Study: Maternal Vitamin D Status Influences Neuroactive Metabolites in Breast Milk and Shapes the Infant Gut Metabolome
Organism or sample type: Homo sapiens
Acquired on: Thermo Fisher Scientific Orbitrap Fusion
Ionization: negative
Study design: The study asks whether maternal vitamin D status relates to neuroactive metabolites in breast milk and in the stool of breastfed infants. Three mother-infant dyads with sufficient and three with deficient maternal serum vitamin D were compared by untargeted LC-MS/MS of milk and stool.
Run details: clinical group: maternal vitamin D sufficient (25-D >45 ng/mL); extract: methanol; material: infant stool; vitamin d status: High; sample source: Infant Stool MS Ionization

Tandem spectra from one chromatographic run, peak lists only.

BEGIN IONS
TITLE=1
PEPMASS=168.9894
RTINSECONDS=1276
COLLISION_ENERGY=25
70.5518 3
71.6565 3
82.3913 3
84.4625 2
108.2879 2
108.9374 2
135.1798 2
140.3047 3
168.9894 100
END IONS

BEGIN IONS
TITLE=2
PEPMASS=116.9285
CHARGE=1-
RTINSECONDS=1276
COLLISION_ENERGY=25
73.0291 13
99.9255 47
116.9282 100
END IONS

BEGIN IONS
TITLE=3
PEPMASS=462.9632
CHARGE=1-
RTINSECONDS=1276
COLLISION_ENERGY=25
202.0442 6
202.0499 9
202.0788 100
202.1011 11
END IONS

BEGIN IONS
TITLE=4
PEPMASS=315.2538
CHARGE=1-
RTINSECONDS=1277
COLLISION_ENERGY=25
202.0500 7
202.0788 100
202.1011 9
202.1074 4
315.2542 35
END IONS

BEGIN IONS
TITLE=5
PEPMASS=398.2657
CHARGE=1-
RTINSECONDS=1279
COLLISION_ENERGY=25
202.0788 100
202.1013 11
283.2394 5
END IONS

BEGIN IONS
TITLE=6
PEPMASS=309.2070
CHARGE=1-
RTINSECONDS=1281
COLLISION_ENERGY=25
202.0442 5
202.0504 5
202.0788 100
202.1009 9
202.1076 4
END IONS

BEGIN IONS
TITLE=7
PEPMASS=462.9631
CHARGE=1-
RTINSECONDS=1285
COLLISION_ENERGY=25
202.0437 6
202.0788 100
202.1012 9
202.1077 5
END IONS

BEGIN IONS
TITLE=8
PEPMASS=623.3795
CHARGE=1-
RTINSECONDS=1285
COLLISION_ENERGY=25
113.0243 11
202.0433 5
202.0788 100
202.1012 10
202.1073 4
623.3795 42
END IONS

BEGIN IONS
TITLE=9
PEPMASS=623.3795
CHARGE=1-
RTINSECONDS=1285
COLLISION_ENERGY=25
113.0241 8
202.0505 6
202.0788 100
202.1011 10
202.1074 5
623.3815 15
END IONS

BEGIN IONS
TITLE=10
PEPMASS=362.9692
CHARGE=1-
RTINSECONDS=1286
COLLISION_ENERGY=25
118.9924 20
168.9893 64
202.0437 6
202.0788 100
202.1012 10
202.1076 7
318.9797 72
END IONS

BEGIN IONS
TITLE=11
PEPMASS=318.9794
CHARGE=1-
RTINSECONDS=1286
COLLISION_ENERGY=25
118.9923 38
168.9893 100
202.0788 65
202.1009 7
318.9797 83
END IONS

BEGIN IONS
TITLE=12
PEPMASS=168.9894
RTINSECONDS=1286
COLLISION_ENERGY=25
79.0282 2
131.9637 3
150.9372 4
150.9445 3
152.9084 3
168.9893 100
END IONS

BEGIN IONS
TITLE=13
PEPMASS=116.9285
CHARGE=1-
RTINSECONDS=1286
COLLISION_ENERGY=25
73.0290 12
99.9255 55
116.9282 100
END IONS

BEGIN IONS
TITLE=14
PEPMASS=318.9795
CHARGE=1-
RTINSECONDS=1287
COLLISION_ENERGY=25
118.9923 39
168.9893 100
169.9928 6
202.0788 99
202.1010 11
202.1075 5
318.9797 72
END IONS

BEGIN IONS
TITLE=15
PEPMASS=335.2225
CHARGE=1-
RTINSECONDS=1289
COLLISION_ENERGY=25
202.0446 5
202.0498 8
202.0788 100
202.1009 9
END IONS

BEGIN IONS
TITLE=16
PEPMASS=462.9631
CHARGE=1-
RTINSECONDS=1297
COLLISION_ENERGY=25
168.9893 5
202.0788 100
202.1010 10
418.9738 7
END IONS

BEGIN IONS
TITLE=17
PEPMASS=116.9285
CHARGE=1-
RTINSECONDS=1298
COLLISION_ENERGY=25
73.0291 13
99.9255 50
116.9282 100
END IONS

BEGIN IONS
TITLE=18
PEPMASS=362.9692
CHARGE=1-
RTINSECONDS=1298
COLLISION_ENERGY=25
118.9923 16
168.9893 54
202.0788 100
202.1008 9
202.1080 5
318.9798 46
END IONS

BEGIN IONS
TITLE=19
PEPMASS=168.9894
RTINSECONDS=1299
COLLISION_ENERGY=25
78.1076 2
88.6589 2
91.6237 2
110.7802 2
129.5100 2
131.2428 2
168.9893 100
END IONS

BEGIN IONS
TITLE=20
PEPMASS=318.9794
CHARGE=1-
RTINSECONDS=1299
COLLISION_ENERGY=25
118.9923 33
168.9893 100
202.0788 50
202.1012 6
318.9798 71
END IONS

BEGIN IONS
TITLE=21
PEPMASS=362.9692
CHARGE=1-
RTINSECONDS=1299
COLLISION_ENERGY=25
118.9924 13
168.9894 41
202.0505 6
202.0788 100
202.1012 10
202.1074 5
318.9796 30
END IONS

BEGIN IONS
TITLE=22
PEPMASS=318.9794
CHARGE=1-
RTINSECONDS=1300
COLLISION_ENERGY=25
118.9924 34
168.9893 94
169.9928 5
202.0499 9
202.0788 100
202.1012 10
318.9796 59
END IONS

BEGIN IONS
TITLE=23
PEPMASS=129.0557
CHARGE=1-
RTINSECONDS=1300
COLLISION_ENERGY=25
54.0862 30
60.3046 34
68.5435 32
73.5143 33
85.0291 34
129.0556 100
END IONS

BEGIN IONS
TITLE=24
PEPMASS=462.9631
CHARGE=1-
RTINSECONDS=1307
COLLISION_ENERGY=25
202.0501 8
202.0788 100
202.1011 9
418.9736 5
END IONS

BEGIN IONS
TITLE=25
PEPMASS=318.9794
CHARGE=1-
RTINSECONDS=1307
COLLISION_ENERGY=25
118.9923 43
168.9893 100
202.0788 67
202.1011 8
318.9798 86
END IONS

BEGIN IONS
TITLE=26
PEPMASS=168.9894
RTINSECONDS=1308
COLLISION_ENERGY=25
63.8702 3
68.2375 3
86.3298 3
86.4695 3
91.7887 3
110.5015 3
112.5861 3
117.5112 3
121.0906 3
137.8507 3
168.9893 100
END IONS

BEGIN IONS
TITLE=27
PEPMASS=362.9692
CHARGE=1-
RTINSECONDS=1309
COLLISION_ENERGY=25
118.9923 15
168.9893 52
202.0788 100
202.0960 13
202.1011 11
202.1076 7
318.9797 48
END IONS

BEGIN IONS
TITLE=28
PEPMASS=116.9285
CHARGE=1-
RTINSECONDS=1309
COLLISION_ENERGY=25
73.0291 13
99.9255 53
116.9282 100
END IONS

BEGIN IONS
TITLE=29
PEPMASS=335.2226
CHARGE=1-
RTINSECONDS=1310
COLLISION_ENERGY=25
202.0788 100
202.1010 9
202.1075 5
END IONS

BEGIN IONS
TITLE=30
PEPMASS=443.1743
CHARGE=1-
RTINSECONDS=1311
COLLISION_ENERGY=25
202.0788 100
202.1011 11
202.1074 4
443.1753 22
END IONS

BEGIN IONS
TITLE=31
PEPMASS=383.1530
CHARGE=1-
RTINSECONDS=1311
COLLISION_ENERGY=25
96.9597 5
202.0501 8
202.0788 100
202.1012 10
281.2490 5
383.1536 15
END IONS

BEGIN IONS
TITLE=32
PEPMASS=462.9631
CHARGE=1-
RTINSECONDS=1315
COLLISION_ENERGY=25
168.9892 5
202.0788 100
202.1013 11
218.9861 4
418.9742 6
END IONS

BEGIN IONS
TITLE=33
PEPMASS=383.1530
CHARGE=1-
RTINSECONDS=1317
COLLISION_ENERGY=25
202.0788 100
202.1011 10
281.2489 7
383.1537 12
END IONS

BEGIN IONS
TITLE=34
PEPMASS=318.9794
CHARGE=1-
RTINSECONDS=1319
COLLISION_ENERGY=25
118.9923 38
168.9893 100
202.0788 62
202.1010 7
318.9798 86
END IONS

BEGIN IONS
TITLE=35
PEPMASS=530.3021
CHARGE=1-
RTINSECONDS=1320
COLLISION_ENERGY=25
202.0499 9
202.0788 100
202.1010 9
202.8867 4
255.2334 9
480.3110 17
END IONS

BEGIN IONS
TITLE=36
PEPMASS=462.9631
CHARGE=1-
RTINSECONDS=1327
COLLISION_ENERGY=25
168.9893 5
202.0499 7
202.0788 100
202.1010 9
218.9863 7
418.9741 11
END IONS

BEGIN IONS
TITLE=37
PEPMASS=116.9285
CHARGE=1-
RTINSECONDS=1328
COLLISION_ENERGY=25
73.0291 12
99.9255 48
116.9282 100
END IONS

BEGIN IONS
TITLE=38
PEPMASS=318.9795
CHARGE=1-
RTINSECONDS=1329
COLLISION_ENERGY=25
118.9924 39
168.9894 100
169.9927 5
202.0505 8
202.0788 100
202.1012 9
318.9796 63
END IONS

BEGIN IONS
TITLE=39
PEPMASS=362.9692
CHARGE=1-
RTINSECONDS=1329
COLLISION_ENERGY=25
118.9923 19
168.9893 57
202.0497 6
202.0788 100
202.1011 13
202.1072 5
318.9798 47
END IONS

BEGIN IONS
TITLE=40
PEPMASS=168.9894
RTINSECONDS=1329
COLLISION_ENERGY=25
54.9173 2
59.0579 3
66.8704 3
71.4088 3
77.6747 2
90.7976 3
94.2985 3
111.2800 3
125.3288 3
132.3422 3
168.9893 100
END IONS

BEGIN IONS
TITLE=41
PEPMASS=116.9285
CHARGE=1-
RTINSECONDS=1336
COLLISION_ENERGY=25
73.0291 12
99.9255 51
116.9282 100
END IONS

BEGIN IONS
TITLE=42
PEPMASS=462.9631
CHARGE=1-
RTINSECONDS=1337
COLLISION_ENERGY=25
168.9894 7
202.0788 100
202.1012 9
202.1074 4
218.9863 7
END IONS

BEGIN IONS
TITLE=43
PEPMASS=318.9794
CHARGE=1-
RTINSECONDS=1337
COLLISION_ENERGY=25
118.9923 41
168.9893 92
169.9926 4
202.0788 100
202.1012 12
202.1074 4
202.1137 4
318.9798 74
END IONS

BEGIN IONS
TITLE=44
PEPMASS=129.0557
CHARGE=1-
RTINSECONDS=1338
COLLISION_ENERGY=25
51.6746 39
53.7328 38
64.1448 38
64.3767 51
67.1182 40
78.3407 35
87.9898 44
110.0973 45
129.0553 100
END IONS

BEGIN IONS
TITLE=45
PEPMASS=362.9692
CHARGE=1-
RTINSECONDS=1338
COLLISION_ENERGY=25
118.9923 17
168.9893 51
202.0788 100
202.1010 11
202.1074 5
318.9798 37
END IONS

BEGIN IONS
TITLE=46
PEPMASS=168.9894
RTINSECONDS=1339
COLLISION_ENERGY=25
54.6880 3
71.8492 2
72.8208 2
146.9005 3
168.9893 100
END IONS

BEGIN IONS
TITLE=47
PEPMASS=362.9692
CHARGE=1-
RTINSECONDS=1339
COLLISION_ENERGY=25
118.9923 13
168.9893 37
202.0788 100
202.1010 11
202.1075 5
202.1136 4
318.9797 33
END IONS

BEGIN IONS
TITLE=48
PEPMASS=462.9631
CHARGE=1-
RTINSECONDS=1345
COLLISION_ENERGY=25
168.9893 10
202.0502 7
202.0788 100
202.1012 11
218.9864 6
END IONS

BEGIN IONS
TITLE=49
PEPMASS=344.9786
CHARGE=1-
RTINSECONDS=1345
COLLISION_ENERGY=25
202.0437 5
202.0788 100
202.1011 9
202.1078 5
END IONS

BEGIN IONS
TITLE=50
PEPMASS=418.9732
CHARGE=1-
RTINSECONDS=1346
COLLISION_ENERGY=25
168.9895 5
202.0788 100
202.1012 10
202.1077 6
END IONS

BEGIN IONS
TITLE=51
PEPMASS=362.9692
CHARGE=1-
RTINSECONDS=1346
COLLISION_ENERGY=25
118.9923 20
168.9893 65
202.0788 100
202.1012 12
202.1074 5
295.2277 5
318.9797 62
END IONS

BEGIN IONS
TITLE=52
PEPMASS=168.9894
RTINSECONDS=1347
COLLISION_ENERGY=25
74.9334 2
109.1026 3
125.0612 2
149.0950 2
168.9893 100
END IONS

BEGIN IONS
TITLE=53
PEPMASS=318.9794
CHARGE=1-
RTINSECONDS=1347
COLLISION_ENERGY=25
118.9923 40
168.9893 100
169.9928 5
202.0788 100
202.1010 12
202.1075 6
202.8872 5
318.9798 60
END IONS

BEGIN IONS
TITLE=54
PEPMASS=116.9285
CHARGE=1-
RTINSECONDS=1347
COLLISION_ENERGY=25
73.0291 12
99.9254 54
116.9282 100
END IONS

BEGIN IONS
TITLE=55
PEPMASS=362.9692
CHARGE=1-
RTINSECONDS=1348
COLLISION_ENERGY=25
118.9924 13
168.9893 38
202.0788 100
202.1009 12
202.1074 5
318.9799 37
END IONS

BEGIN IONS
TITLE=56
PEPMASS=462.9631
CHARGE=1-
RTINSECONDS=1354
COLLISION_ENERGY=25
168.9892 11
202.0788 100
202.1009 8
202.1079 5
218.9860 8
418.9739 11
END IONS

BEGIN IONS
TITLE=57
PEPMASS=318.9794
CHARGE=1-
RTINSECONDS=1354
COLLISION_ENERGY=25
118.9923 33
168.9893 83
202.0430 4
202.0788 100
202.0961 14
202.1005 11
202.1078 6
318.9797 61
END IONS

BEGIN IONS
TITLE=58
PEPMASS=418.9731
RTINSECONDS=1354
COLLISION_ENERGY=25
168.9894 4
202.0788 100
202.1011 10
418.9744 4
END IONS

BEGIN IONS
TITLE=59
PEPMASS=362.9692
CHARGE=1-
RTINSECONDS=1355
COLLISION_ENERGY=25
118.9923 18
168.9893 48
202.0788 100
202.1009 11
202.1078 5
318.9797 51
END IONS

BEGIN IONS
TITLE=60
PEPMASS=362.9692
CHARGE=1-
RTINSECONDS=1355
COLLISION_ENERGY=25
118.9924 13
168.9893 40
202.0788 100
202.1011 11
202.1077 6
318.9798 34
END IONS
